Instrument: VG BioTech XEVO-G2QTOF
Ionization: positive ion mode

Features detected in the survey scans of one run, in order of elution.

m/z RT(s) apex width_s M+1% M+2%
131.532 545 1.5e2 2 - -
160.099 545 1.3e2 3 - -
281.254 545 1.9e2 2 - -
186.981 546 2.6e2 11 - -
160.094 546 1.4e2 3 - -
111.523 546 2.7e2 4 - -
195.993 546 1.8e2 3 - -
223.989 546 1.6e2 4 - -
478.315 546 1.4e2 2 - -
381.078 546 1.4e2 5 - -
255.230 547 2.2e2 3 - -
188.957 547 1.6e2 4 - -
355.101 547 1.2e2 6 - -
176.099 548 1.2e2 3 - -
297.245 549 2.2e2 3 - -
353.270 549 2.2e2 3 - -
147.933 549 1.6e2 3 - -
140.997 549 1.5e2 4 - -
141.980 549 1.4e2 1 - -
112.514 549 2.3e2 1 - -
200.206 549 1.9e2 2 - -
186.984 550 2.6e2 2 - -
153.127 550 1.6e2 1 - -
94.044 550 1.3e2 4 - -
353.263 550 1.9e2 2 - -
190.957 550 1.4e2 6 - -
151.039 550 1.2e2 5 - -
279.228 551 2.2e2 4 - -
110.019 551 2.2e2 5 - -
112.520 551 3.1e2 2 - -
131.533 551 1.6e2 3 - -
174.960 551 1.2e2 3 - -
160.098 551 2.0e2 2 - -
171.151 551 1.8e2 1 - -
335.252 551 1.2e2 2 - -
156.988 551 1.9e2 2 - -
149.932 552 1.3e2 2 - -
281.244 552 1.6e2 3 - -
188.956 552 1.4e2 2 - -
141.983 552 1.7e2 1 - -
297.245 553 1.3e2 1 - -
279.236 553 2.1e2 2 - -
186.977 553 2.3e2 3 - -
163.039 553 3.0e2 12 - -
90.511 553 1.7e2 2 - -
111.517 554 2.6e2 1 - -
149.928 554 1.5e2 2 - -
281.250 554 1.4e2 3 - -
224.161 554 1.7e2 5 - -
130.048 554 1.6e2 2 - -
284.909 554 1.4e2 3 - -
158.958 554 1.4e2 2 - -
195.998 555 1.4e2 1 - -
140.994 555 2.3e2 3 - -
156.990 555 2.2e2 4 - -
91.502 555 2.6e2 2 - -
297.236 555 1.4e2 4 - -
127.035 556 1.4e2 1 - -
190.959 556 1.7e2 4 - -
176.090 556 2.7e2 2 - -
141.984 556 2.2e2 5 - -
131.533 556 1.7e2 6 - -
223.988 556 1.5e2 2 - -
255.230 556 1.3e2 4 - -
130.048 556 2.4e2 5 - -
165.981 556 1.4e2 1 - -
160.096 557 2.3e2 3 - -
182.960 557 1.2e2 4 - -
163.037 559 2.4e2 3 - -
223.991 559 1.4e2 3 - -
94.044 559 1.4e2 3 - -
142.122 559 2.2e2 5 - -
284.911 559 1.2e2 4 - -
281.247 559 2.1e2 6 - -
90.509 559 2.8e2 2 - -
186.982 560 3.1e2 3 - -
149.934 561 1.5e2 3 - -
297.248 561 1.3e2 2 - -
110.020 561 1.2e2 6 - -
169.089 561 1.2e2 2 - -
148.059 561 1.2e2 2 - -
149.930 561 1.6e2 5 - -
255.237 561 1.4e2 3 - -
140.992 561 1.4e2 1 - -
165.984 561 1.3e2 2 - -
158.962 561 2.0e2 12 - -
158.958 562 1.7e2 2 - -
521.332 562 1.4e2 3 - -
141.983 562 2.0e2 2 - -
142.120 562 1.9e2 1 - -
188.961 562 1.7e2 1 - -
94.046 562 1.6e2 1 - -
186.988 562 1.9e2 2 - -
130.051 562 2.5e2 1 - -
113.016 562 2.4e2 3 - -
91.499 562 1.5e2 2 - -
142.123 563 2.4e2 2 - -
160.098 563 1.6e2 5 - -
148.063 563 1.7e2 2 - -
186.978 563 2.1e2 3 - -
